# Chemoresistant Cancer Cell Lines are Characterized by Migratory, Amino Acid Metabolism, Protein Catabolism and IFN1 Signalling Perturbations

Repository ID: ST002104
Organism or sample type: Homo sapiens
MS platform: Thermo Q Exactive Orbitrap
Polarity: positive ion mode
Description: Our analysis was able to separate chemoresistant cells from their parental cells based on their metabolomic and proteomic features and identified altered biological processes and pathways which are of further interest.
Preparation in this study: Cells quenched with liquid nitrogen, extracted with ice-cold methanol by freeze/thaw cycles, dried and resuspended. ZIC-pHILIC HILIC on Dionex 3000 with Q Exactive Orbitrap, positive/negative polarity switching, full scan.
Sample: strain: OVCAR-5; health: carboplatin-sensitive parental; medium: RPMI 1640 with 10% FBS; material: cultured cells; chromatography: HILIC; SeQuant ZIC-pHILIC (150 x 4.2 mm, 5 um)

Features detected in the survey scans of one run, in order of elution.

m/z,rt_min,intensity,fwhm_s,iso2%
610.563,15.05,6.2e5,26,-
488.656,15.07,3.3e6,23,-
428.700,15.07,2.4e6,38,-
486.659,15.07,1.5e6,18,-
606.570,15.07,1.3e6,16,-
456.721,15.07,1.3e6,27,-
179.933,15.07,1.2e6,46,-
608.567,15.07,1.1e6,24,-
776.526,15.07,7.2e5,31,-
786.434,15.07,5.7e5,33,-
320.770,15.07,5.7e5,21,-
546.615,15.08,1.4e6,31,-
176.103,15.08,7.6e5,12,-
492.650,15.10,2.3e6,36,-
548.611,15.10,1.8e6,25,-
604.572,15.10,8.1e5,20,-
454.723,15.10,7.4e5,23,-
412.730,15.11,1.6e6,26,-
398.762,15.11,1.6e6,30,-
181.930,15.11,9.1e5,42,-
476.706,15.11,5.7e5,27,-
352.775,15.13,1.4e6,30,-
472.686,15.13,7.3e5,27,-
416.725,15.13,6.9e5,26,-
574.635,15.13,6.7e5,25,-
474.684,15.13,5.6e5,19,-
216.015,15.14,2.4e6,10,-
335.947,15.14,1.3e6,10,-
400.758,15.14,1.1e6,29,-
516.675,15.14,1.0e6,21,-
514.680,15.14,9.6e5,24,-
410.733,15.14,9.6e5,25,-
538.706,15.14,6.8e5,25,-
658.617,15.14,6.1e5,26,-
237.996,15.16,2.3e6,10,-
356.769,15.16,1.5e6,26,-
630.070,15.16,1.4e6,15,-
313.966,15.16,1.3e6,10,-
396.765,15.16,1.2e6,28,-
598.661,15.16,8.1e5,26,-
470.690,15.16,7.9e5,24,-
414.727,15.18,1.5e6,19,-
536.662,15.18,6.6e5,23,-
259.978,15.18,6.6e5,10,-
572.638,15.18,6.2e5,24,-
285.241,15.19,1.7e6,32,-
674.034,15.19,1.4e6,12,-
600.658,15.19,1.0e6,21,-
256.007,15.19,8.9e5,11,-
731.993,15.19,7.0e5,10,-
652.053,15.21,1.6e6,17,-
244.202,15.21,1.5e6,10,-
480.747,15.21,1.0e6,27,-
227.114,15.22,2.6e6,12,-
354.772,15.22,2.3e6,26,-
282.844,15.22,1.3e6,31,-
342.800,15.22,8.6e5,29,-
768.620,15.22,6.4e5,24,-
398.325,15.22,6.2e5,19,-
114.092,15.22,5.9e5,17,-
178.009,15.24,2.9e6,10,-
257.949,15.24,2.3e6,10,-
340.803,15.24,1.8e6,30,-
292.942,15.24,7.9e5,9,-
259.946,15.24,7.6e5,9,-
433.822,15.24,6.2e5,6,-
236.980,15.24,5.9e5,8,-
294.939,15.24,5.8e5,11,-
375.863,15.24,5.8e5,8,-
298.810,15.25,2.6e6,26,-
199.991,15.25,2.1e6,9,-
249.054,15.25,2.0e6,10,-
260.027,15.25,1.1e6,15,-
504.726,15.25,9.3e5,24,-
315.908,15.25,9.2e5,9,-
632.593,15.25,7.9e5,21,-
239.983,15.25,6.4e5,8,-
350.901,15.25,5.7e5,8,-
216.063,15.27,2.7e6,11,-
144.063,15.27,1.5e6,18,-
234.983,15.27,1.3e6,10,-
478.702,15.27,1.2e6,26,-
235.967,15.27,1.2e6,11,-
271.036,15.27,6.9e5,10,-
470.747,15.27,6.9e5,21,-
317.985,15.27,6.6e5,11,-
116.034,15.27,6.6e5,7,-
352.898,15.27,5.8e5,7,-
238.045,15.28,1.7e6,13,-
482.744,15.28,1.6e6,26,-
222.889,15.28,1.5e6,26,-
480.700,15.28,9.9e5,24,-
538.659,15.28,5.8e5,25,-
90.091,15.28,5.7e5,30,-
426.783,15.30,1.3e6,25,-
245.113,15.30,1.1e6,15,-
626.683,15.30,8.0e5,25,-
960.613,15.30,6.9e5,17,-
502.729,15.30,6.4e5,23,-
134.064,15.30,5.9e5,9,-
294.816,15.31,3.7e6,28,-
240.852,15.31,2.4e6,29,-
280.847,15.31,1.4e6,26,-
542.700,15.31,1.0e6,27,-
820.670,15.31,7.1e5,15,-
368.824,15.31,6.1e5,23,-
444.770,15.33,1.4e6,23,-
182.893,15.33,1.3e6,27,-
164.930,15.33,1.1e6,28,-
135.003,15.33,7.3e5,24,-
526.709,15.33,7.2e5,16,-
460.738,15.33,6.8e5,21,-
562.685,15.33,6.3e5,15,-
794.645,15.33,6.1e5,21,-
446.767,15.34,2.0e6,22,-
366.827,15.34,2.0e6,25,-
422.788,15.34,1.8e6,26,-
676.732,15.34,1.6e6,16,-
338.806,15.34,1.4e6,28,-
418.747,15.34,1.3e6,27,-
530.750,15.34,1.2e6,22,-
564.729,15.34,9.6e5,24,-
934.590,15.34,7.8e5,14,-
682.643,15.34,6.6e5,25,-
424.738,15.34,6.0e5,28,-
420.744,15.36,2.5e6,26,-
388.809,15.36,2.3e6,20,-
360.788,15.36,2.3e6,27,-
424.785,15.36,2.2e6,26,-
364.830,15.36,2.1e6,24,-
364.782,15.36,1.6e6,22,-
566.727,15.36,1.6e6,26,-
540.703,15.36,1.1e6,30,-
758.719,15.36,1.1e6,19,-
624.685,15.36,9.9e5,25,-
792.650,15.36,9.9e5,15,-
588.709,15.36,9.4e5,16,-
678.730,15.36,9.2e5,17,-
346.816,15.36,8.7e5,20,-
878.628,15.36,8.1e5,15,-
128.940,15.36,8.1e5,9,-
852.604,15.36,8.0e5,18,-
904.652,15.36,7.6e5,15,-
736.688,15.36,7.6e5,16,-
988.632,15.36,7.5e5,11,-
390.805,15.36,7.0e5,21,-
300.808,15.36,6.8e5,28,-
710.665,15.36,6.5e5,21,-
552.732,15.36,6.2e5,10,-
506.723,15.36,5.9e5,21,-
362.785,15.37,3.2e6,25,-
344.819,15.37,2.4e6,20,-
508.770,15.37,2.0e6,23,-
422.741,15.37,1.6e6,25,-
308.868,15.37,1.6e6,23,-
484.741,15.37,1.2e6,23,-
400.781,15.37,1.2e6,21,-
288.857,15.37,1.1e6,15,-
104.107,15.37,1.0e6,32,-
466.752,15.37,1.0e6,20,-
568.725,15.37,1.0e6,23,-
612.735,15.37,8.8e5,14,-
876.632,15.37,8.7e5,15,-
708.668,15.37,8.4e5,23,-
816.675,15.37,8.2e5,10,-
536.790,15.37,7.6e5,15,-
672.691,15.37,7.1e5,21,-
962.607,15.37,6.8e5,14,-
846.693,15.37,6.6e5,13,-
590.706,15.37,6.2e5,13,-
462.734,15.37,6.1e5,19,-
646.667,15.37,5.7e5,22,-
306.823,15.39,2.5e6,24,-
592.750,15.39,2.0e6,20,-
650.709,15.39,1.5e6,17,-
614.732,15.39,1.1e6,16,-
510.767,15.39,1.1e6,20,-
674.735,15.39,1.0e6,15,-
594.748,15.39,1.0e6,15,-
648.711,15.39,1.0e6,19,-
224.886,15.39,1.0e6,26,-
412.789,15.39,9.3e5,17,-
404.775,15.39,9.1e5,14,-
850.606,15.39,7.4e5,20,-
448.763,15.39,6.2e5,24,-
450.810,15.40,2.8e6,19,-
395.215,15.40,2.7e6,22,-
532.795,15.40,2.4e6,17,-
392.851,15.40,2.0e6,17,-
402.778,15.40,1.7e6,23,-
468.750,15.40,1.7e6,16,-
590.753,15.40,1.5e6,22,-
128.969,15.40,1.2e6,8,-
734.692,15.40,1.2e6,15,-
986.637,15.40,9.9e5,14,-
696.717,15.40,7.8e5,10,-
616.728,15.40,6.5e5,12,-
474.789,15.40,6.1e5,16,-
532.749,15.40,5.7e5,18,-
1070.616,15.40,5.7e5,9,-
342.822,15.42,2.6e6,20,-
410.790,15.42,2.5e6,21,-
470.794,15.42,2.3e6,16,-
618.774,15.42,2.1e6,15,-
640.756,15.42,1.4e6,12,-
227.945,15.42,1.3e6,7,-
506.772,15.42,1.3e6,24,-
844.696,15.42,1.3e6,16,-
902.655,15.42,1.2e6,12,-
818.673,15.42,1.2e6,17,-
452.807,15.42,1.0e6,16,-
285.903,15.42,9.3e5,6,-
722.742,15.42,8.9e5,8,-
652.706,15.42,8.9e5,19,-
528.753,15.42,8.8e5,16,-
354.829,15.42,8.5e5,15,-
514.758,15.42,7.9e5,12,-
160.181,15.42,6.9e5,46,-
287.900,15.42,6.6e5,6,-
984.642,15.42,6.3e5,10,-
780.699,15.42,6.2e5,6,-
930.675,15.42,6.2e5,13,-
330.850,15.43,3.8e6,18,-
412.835,15.43,3.3e6,14,-
616.776,15.43,2.9e6,14,-
390.854,15.43,2.8e6,20,-
448.813,15.43,2.7e6,22,-
408.793,15.43,2.7e6,21,-
248.913,15.43,2.6e6,20,-
306.871,15.43,2.4e6,23,-
386.812,15.43,2.4e6,19,-
534.792,15.43,2.2e6,19,-
498.817,15.43,2.0e6,15,-
638.759,15.43,1.6e6,9,-
554.778,15.43,1.4e6,16,-
928.679,15.43,1.4e6,8,-
760.715,15.43,1.4e6,14,-
556.775,15.43,1.3e6,15,-
620.771,15.43,8.4e5,12,-
900.659,15.43,7.8e5,13,-
704.753,15.43,5.7e5,14,-
148.004,15.45,3.7e6,10,-
122.938,15.45,3.4e6,25,-
558.818,15.45,3.2e6,12,-
390.828,15.45,2.9e6,14,-
560.815,15.45,2.5e6,12,-
414.832,15.45,2.3e6,15,-
644.798,15.45,2.2e6,11,-
472.791,15.45,2.0e6,19,-
786.738,15.45,1.7e6,10,-
702.757,15.45,1.5e6,15,-
700.760,15.45,1.5e6,15,-
1012.662,15.45,1.2e6,10,-
724.739,15.45,1.2e6,10,-
248.865,15.45,1.2e6,23,-
870.720,15.45,1.1e6,9,-
926.682,15.45,1.1e6,10,-
602.783,15.45,9.1e5,15,-
212.033,15.45,8.7e5,6,-
450.783,15.45,8.1e5,17,-
332.848,15.45,7.2e5,16,-
1118.624,15.45,6.6e5,6,-
478.831,15.45,6.6e5,13,-
762.711,15.45,6.5e5,15,-
494.773,15.45,6.5e5,15,-
492.776,15.45,6.0e5,11,-
872.716,15.45,5.8e5,10,-
782.696,15.45,5.7e5,12,-
642.801,15.46,3.4e6,9,-
272.891,15.46,3.2e6,14,-
476.833,15.46,3.1e6,15,-
496.820,15.46,2.9e6,13,-
664.782,15.46,2.7e6,7,-
580.800,15.46,2.5e6,10,-
392.825,15.46,2.2e6,12,-
456.799,15.46,2.1e6,13,-
784.744,15.46,1.7e6,10,-
458.796,15.46,1.6e6,11,-
582.797,15.46,1.5e6,10,-
334.891,15.46,1.4e6,10,-
868.725,15.46,1.3e6,10,-
436.815,15.46,1.3e6,12,-
518.800,15.46,1.2e6,9,-
750.763,15.46,1.2e6,5,-
267.937,15.46,1.1e6,7,-
250.910,15.46,9.6e5,17,-
1038.687,15.46,9.4e5,5,-
808.721,15.46,9.1e5,7,-
516.756,15.46,8.9e5,11,-
842.699,15.46,8.7e5,15,-
686.763,15.46,8.3e5,8,-
448.786,15.46,7.9e5,15,-
520.798,15.46,7.6e5,6,-
788.736,15.46,7.3e5,8,-
1010.661,15.46,7.0e5,13,-
1096.641,15.46,6.4e5,7,-
416.877,15.48,3.9e6,10,-
810.767,15.48,2.5e6,6,-
894.748,15.48,2.0e6,6,-
726.785,15.48,1.9e6,8,-
748.764,15.48,1.9e6,6,-
666.780,15.48,1.8e6,8,-
434.818,15.48,1.7e6,10,-
812.763,15.48,1.7e6,6,-
980.727,15.48,1.5e6,5,-
728.781,15.48,1.4e6,6,-
832.748,15.48,1.3e6,6,-
952.706,15.48,1.3e6,7,-
834.746,15.48,1.3e6,6,-
954.704,15.48,1.2e6,8,-
896.745,15.48,1.1e6,10,-
540.781,15.48,7.4e5,4,-
562.763,15.48,7.4e5,5,-
333.909,15.48,7.3e5,6,-
916.726,15.48,6.8e5,6,-
650.787,15.48,6.5e5,7,-
373.900,15.48,6.4e5,5,-
460.841,15.49,3.8e6,6,-
752.806,15.49,3.5e6,6,44
334.866,15.49,3.2e6,7,-
502.857,15.49,3.1e6,9,-
438.833,15.49,2.6e6,6,-
209.979,15.49,2.2e6,9,-
524.840,15.49,2.2e6,7,-
504.804,15.49,2.2e6,6,-
400.838,15.49,2.1e6,8,-
608.821,15.49,2.0e6,5,-
628.806,15.49,1.9e6,6,-
978.730,15.49,1.9e6,6,-
586.840,15.49,1.8e6,6,-
378.856,15.49,1.7e6,8,-
440.858,15.49,1.7e6,7,-
418.874,15.49,1.6e6,7,-
1062.717,15.49,1.5e6,5,-
462.839,15.49,1.3e6,6,-
1064.711,15.49,1.1e6,5,-
918.730,15.49,7.8e5,5,-
1168.672,15.49,7.8e5,4,-
1252.654,15.49,7.3e5,4,-
484.820,15.49,6.1e5,6,-
774.788,15.51,3.6e6,6,-
858.770,15.51,3.0e6,5,38
1004.753,15.51,2.9e6,5,-
920.772,15.51,2.9e6,6,45
128.946,15.51,2.5e6,9,-
544.828,15.51,2.5e6,7,-
1110.719,15.51,2.3e6,6,-
1088.740,15.51,2.0e6,5,-
1194.701,15.51,1.8e6,7,-
1026.733,15.51,1.5e6,6,-
942.752,15.51,1.5e6,6,-
482.823,15.51,1.3e6,7,-
712.789,15.51,1.2e6,5,-
1006.750,15.51,1.2e6,8,-
1196.702,15.51,9.9e5,5,-
796.770,15.51,9.4e5,5,-
566.805,15.51,8.9e5,7,-
506.804,15.51,8.6e5,4,-
546.822,15.51,8.5e5,8,-
745.809,15.51,8.3e5,5,-
1090.730,15.51,8.0e5,5,-
156.985,15.51,7.3e5,32,-
630.803,15.51,7.2e5,4,-
440.830,15.51,7.2e5,6,-
672.819,15.51,6.6e5,5,-
776.790,15.52,1.4e6,5,-
315.942,15.52,1.1e6,8,-
871.781,15.52,1.0e6,4,-
913.773,15.52,1.0e6,5,-
818.798,15.52,8.9e5,4,-
1172.712,15.52,8.2e5,4,-
829.790,15.52,7.5e5,4,-
661.827,15.52,6.5e5,4,-
955.764,15.52,6.1e5,5,-
275.951,15.54,1.3e6,10,-
144.993,15.54,1.2e6,13,-
787.801,15.54,1.1e6,5,-
349.956,15.54,1.1e6,15,-
252.845,15.54,8.9e5,4,-
902.780,15.54,6.9e5,5,-
250.847,15.54,6.8e5,4,-
88.978,15.54,5.9e5,6,-
261.023,15.55,1.8e6,39,-
589.898,15.55,8.0e5,6,-
404.734,15.55,6.8e5,13,-
86.536,15.55,5.9e5,6,-
916.296,15.57,1.2e6,35,-
128.914,15.57,9.1e5,16,-
217.999,15.57,7.5e5,34,-
402.910,15.57,6.4e5,12,-
645.879,15.57,5.7e5,11,-
298.923,15.58,1.2e6,38,-
675.340,15.58,1.2e6,35,-
802.814,15.58,1.1e6,38,-
145.002,15.58,7.6e5,8,-
874.806,15.58,5.8e5,5,-
144.973,15.60,1.2e6,25,-
664.350,15.60,9.3e5,34,-
144.998,15.60,9.2e5,15,-
156.084,15.60,6.1e5,10,-
